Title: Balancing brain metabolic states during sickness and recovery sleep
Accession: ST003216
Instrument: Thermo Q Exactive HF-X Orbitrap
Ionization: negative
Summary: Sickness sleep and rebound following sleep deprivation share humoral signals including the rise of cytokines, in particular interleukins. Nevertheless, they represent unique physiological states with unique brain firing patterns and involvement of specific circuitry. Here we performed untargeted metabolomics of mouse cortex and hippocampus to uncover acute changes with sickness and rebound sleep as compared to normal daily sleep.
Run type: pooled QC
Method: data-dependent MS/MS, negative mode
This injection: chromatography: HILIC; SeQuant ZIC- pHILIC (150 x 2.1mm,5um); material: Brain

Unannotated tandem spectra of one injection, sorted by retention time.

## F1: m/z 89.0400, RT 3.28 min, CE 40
71.0137 999
87.0088 745

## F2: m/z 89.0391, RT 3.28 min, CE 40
71.0137 999
87.0088 807

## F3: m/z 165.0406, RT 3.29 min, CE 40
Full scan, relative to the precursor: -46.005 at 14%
74.9907 86
79.9573 922
80.9651 77
91.0217 36
106.9806 87
121.0295 167
124.0074 39
149.0094 999
165.0410 201

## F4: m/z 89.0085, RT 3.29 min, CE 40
56.8637 310
71.0136 999
77.7025 322
87.0085 399

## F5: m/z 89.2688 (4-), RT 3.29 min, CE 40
71.0135 999
87.0087 858
87.6394 747
163.1173 785
171.9952 761

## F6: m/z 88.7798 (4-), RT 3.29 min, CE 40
58.6598 380
60.9420 358
71.0137 999
87.0086 882
105.6371 394
116.3347 378
117.1608 379
230.9679 806
250.3903 474
281.2101 394

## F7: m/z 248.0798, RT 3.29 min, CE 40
79.9573 99
176.9944 54
183.0696 37
184.0015 999
215.0108 36
227.1559 42
248.0800 971

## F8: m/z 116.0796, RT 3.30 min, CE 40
99.9257 999

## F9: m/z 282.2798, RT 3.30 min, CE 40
56.6381 44
63.4391 46
171.0856 42
208.6216 50
233.4315 52
282.2804 999

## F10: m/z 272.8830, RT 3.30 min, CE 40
61.9882 233
99.9258 32
116.9284 999
272.8831 271

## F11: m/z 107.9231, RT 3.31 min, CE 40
73.0651 33
81.0455 40
86.9472 40
90.9232 90
99.9257 999
100.9254 78

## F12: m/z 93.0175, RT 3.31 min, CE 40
65.0395 302
73.0114 514
74.9907 999
76.9875 517

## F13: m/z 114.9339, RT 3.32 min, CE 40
71.0501 57
97.9313 213
114.9340 999

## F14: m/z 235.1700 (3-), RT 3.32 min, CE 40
61.9882 97
99.0085 70
99.9257 32
177.0915 44
178.1005 49
190.8487 246
208.8590 66
220.1466 999
235.1686 112

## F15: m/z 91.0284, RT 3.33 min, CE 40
59.9671 60
74.9907 999
91.0287 215

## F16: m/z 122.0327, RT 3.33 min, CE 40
78.9589 270
79.9570 198
94.0298 546
94.0378 575
122.0338 999

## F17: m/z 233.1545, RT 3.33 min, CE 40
133.0663 19
233.1547 999

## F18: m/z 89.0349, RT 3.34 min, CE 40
71.0136 999
72.8877 502
87.0086 837

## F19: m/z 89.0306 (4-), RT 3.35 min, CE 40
70.0459 445
71.0138 999
78.5818 509
87.0086 640
94.5406 444
124.6020 651
144.4737 437
165.0767 454
232.3973 589
287.8340 554

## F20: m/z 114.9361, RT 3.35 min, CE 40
71.0501 54
97.9312 218
107.0296 7
114.9341 999

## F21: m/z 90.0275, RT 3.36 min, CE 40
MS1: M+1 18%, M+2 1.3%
55.3969 13
72.0167 25
88.0118 25
90.0276 999

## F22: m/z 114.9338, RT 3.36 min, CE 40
71.0137 11
71.0502 44
97.9312 220
103.0957 11
114.9340 999

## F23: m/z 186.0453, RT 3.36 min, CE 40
71.0136 34
114.0242 646
115.0206 168
139.9316 28
186.0454 999

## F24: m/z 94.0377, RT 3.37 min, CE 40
66.0347 72
75.9902 31
76.9699 999
94.0377 847

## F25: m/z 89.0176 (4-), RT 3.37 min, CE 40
71.0136 999
72.4777 378
87.0088 647
113.7712 450
139.7508 379
166.6357 411
173.2146 431
206.0364 425
233.2251 502
320.2309 373

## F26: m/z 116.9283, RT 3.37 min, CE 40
100.9258 999

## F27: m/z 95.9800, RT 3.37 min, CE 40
77.9695 999
78.9587 88
95.9801 423

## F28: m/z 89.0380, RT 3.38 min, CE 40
71.0139 784
75.0790 494
87.0085 999

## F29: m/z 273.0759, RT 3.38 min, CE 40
61.9881 728
99.9256 35
116.9284 999
236.8625 35

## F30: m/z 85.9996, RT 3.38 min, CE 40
57.8119 13
67.6600 11
85.9995 999

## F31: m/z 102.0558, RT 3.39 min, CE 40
59.0135 79
61.9881 113
73.0295 589
102.0556 999

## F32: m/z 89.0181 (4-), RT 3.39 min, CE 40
62.7190 372
71.0136 999
75.5380 371
82.4764 387
87.0087 454
149.1833 436
214.2448 409
216.8862 510
235.5063 472
262.7272 378

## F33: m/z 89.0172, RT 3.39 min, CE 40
64.5507 331
71.0138 999
87.0085 835

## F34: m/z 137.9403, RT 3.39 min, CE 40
108.0215 999
111.9373 515
137.9404 234

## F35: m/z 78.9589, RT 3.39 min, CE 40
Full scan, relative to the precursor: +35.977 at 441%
78.9189 49
78.9589 999

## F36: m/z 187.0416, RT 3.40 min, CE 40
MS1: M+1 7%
71.0138 28
115.0207 640
187.0418 999

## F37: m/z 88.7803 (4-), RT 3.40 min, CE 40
71.0137 999
77.5049 356
87.0087 702
90.9675 363
92.0741 344
116.8021 379
119.3182 429
143.2973 377
168.7533 425
295.6026 420

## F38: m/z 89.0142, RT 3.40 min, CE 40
71.0138 999

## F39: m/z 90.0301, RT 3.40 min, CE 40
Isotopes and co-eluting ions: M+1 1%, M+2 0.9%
58.0785 11
72.0171 24
72.8767 11
88.0121 30
90.0276 999

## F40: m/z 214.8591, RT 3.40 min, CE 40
97.9312 44
114.9339 380
116.9283 394
126.9298 602
142.9246 146
158.9198 49
197.8356 62
197.8563 999
214.8591 674

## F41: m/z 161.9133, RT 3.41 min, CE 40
115.9206 999
161.9136 171

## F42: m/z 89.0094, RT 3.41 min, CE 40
57.5311 392
71.0139 999
87.0087 947

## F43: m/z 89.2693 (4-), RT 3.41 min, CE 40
71.0136 999
87.0084 379
138.7416 333
140.8337 372

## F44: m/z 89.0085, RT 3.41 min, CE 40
71.0137 999
87.0087 812

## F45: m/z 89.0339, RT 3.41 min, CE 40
71.0138 999
87.0087 816

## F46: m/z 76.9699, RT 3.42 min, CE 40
59.9671 24
59.9851 24
61.9638 6
76.9699 999

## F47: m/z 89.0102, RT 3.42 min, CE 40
71.0137 999
87.0086 658

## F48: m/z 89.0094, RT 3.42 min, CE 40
71.0138 999
87.0087 709

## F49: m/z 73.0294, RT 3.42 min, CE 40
71.0140 10
73.0294 999

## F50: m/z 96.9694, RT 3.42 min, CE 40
78.9590 999
78.9666 157
96.9696 191

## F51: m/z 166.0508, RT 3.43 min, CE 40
79.9572 589
80.9651 41
166.0541 999

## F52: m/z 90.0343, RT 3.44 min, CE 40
72.0173 999
74.9908 466
88.0122 676

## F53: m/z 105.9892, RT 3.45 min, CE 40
59.9963 999
64.0191 182
65.0143 189
78.9589 589
105.9893 152

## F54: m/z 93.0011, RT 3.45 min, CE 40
65.0395 287
73.0113 463
74.9906 999
76.9874 482
93.0013 437

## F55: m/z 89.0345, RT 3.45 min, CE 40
59.9736 361
71.0136 999
87.0083 739

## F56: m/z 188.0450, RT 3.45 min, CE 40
72.0170 21
91.9091 18
99.9384 16
100.9333 20
102.0561 101
115.0206 332
116.0239 324
147.8294 16
188.0453 999

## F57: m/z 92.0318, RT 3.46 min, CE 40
59.9670 95
60.9665 49
65.0144 59
74.9907 273
75.9901 999
75.9942 163
92.0314 236

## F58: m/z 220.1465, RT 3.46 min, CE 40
55.0443 13
88.0403 12
146.0834 12
148.0524 52
148.0863 12
168.8098 11
202.8517 11
205.1234 252
205.1447 17
220.1472 999

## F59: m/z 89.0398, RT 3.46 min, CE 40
71.0137 999
87.0086 838

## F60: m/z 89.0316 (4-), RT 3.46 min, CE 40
71.0135 999
82.9390 511
87.0084 908
115.5813 565
131.2441 554
159.9210 663
195.4696 580
235.5117 682

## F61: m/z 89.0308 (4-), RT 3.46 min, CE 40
51.2745 332
51.6641 311
62.8450 305
71.0136 999
110.0911 359
131.0268 350
145.3976 305
229.2514 345

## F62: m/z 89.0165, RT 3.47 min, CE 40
71.0137 999
87.0086 783

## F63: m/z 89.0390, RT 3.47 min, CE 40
71.0137 999
87.0088 769

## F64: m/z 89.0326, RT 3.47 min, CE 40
71.0137 999
87.0086 777

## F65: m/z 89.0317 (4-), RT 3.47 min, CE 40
71.0137 999
87.0087 855

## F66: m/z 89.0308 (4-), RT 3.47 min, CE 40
71.0137 999
87.0087 682

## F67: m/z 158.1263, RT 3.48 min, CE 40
63.3104 19
158.1266 999

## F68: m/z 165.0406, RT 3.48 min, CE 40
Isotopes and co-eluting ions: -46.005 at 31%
74.9905 97
78.9589 38
79.9573 573
80.9648 40
91.0219 45
93.0012 32
121.0295 205
149.0093 999
165.0409 228

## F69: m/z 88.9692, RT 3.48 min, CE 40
148.5508 999
252.5600 896
291.9535 872
311.1837 872
620.2322 873
783.6043 800
1286.4055 954

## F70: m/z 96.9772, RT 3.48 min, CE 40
78.9590 999
78.9665 171
96.9773 76

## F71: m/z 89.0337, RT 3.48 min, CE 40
64.1493 531
68.8072 522
71.0136 999
73.2027 584
75.3640 619
80.3451 569
87.0089 753

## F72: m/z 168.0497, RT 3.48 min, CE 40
68.9957 83
69.9988 29
81.9530 676
81.9610 103
82.9605 47
123.0083 37
125.0967 26
150.9888 113
153.0063 211
168.0492 999

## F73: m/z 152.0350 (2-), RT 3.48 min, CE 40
74.0242 43
78.9585 34
80.9650 21
90.9229 39
108.9333 36
113.0660 19
122.0373 246
135.0323 19
137.0193 76
152.0346 999

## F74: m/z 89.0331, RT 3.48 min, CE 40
71.0137 999
87.0087 845

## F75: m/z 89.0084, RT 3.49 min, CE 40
57.5761 355
60.1879 408
71.0136 999
87.0087 672

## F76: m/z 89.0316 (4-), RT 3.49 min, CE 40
58.2861 391
61.5549 458
71.0136 999
72.4513 391
86.7344 532
87.0087 835
92.0379 399
110.9395 489

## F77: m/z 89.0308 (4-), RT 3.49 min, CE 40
71.0136 999
81.5365 328
87.0083 612
108.9010 341
122.3639 297
139.5392 328
152.0831 329
224.8669 348
235.5019 361
296.8792 298

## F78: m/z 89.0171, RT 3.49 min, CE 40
71.0138 999
87.0087 662

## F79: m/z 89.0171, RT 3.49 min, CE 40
71.0138 999
87.0087 717

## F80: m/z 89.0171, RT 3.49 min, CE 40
71.0137 999
87.0087 785

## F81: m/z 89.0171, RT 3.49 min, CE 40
71.0137 999
87.0087 694

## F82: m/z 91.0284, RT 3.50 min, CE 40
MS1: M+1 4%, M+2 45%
59.9671 50
74.9907 999
91.0287 433

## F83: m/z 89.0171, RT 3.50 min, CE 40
61.0455 490
71.0138 999
87.0086 641

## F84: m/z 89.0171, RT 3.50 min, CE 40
71.0021 328
71.0138 999
83.9906 324
87.0084 846

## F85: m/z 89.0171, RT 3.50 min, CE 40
71.0137 999
87.0087 730

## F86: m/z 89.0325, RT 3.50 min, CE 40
71.0137 999
87.0087 733

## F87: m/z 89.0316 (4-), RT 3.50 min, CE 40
67.1376 319
71.0136 999
87.0086 721
95.0656 326
117.0621 311
135.7888 321
153.2757 386
156.8025 320
235.5079 507
272.9339 343

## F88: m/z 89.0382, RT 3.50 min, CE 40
71.0138 999
87.0088 712

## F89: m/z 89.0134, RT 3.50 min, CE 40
71.0138 999
87.0087 580

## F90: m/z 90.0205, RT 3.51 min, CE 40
55.4033 385
56.6069 356
72.0171 999
84.3931 410
88.0116 474

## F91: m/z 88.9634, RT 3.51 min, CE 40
71.0138 999
74.0943 320
87.0087 598

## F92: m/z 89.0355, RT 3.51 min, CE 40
64.3522 408
71.0135 999
76.7491 407
87.0083 806

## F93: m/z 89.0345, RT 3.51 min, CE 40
71.0138 999
87.0087 691

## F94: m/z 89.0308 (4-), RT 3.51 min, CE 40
61.7622 340
71.0137 999
87.0086 770
189.6464 403
235.5030 562
280.4752 443

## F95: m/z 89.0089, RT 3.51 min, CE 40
71.0137 999
87.0087 619

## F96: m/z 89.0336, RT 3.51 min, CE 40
71.0138 999
87.0087 650

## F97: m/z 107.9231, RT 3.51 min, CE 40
65.0143 70
65.9983 32
90.9240 41
99.9256 999
100.9257 119

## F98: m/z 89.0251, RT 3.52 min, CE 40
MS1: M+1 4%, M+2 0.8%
59.9670 54
74.9907 999

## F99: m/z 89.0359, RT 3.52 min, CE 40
71.0135 999
87.0086 654

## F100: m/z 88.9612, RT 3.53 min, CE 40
71.0138 999
87.0086 856
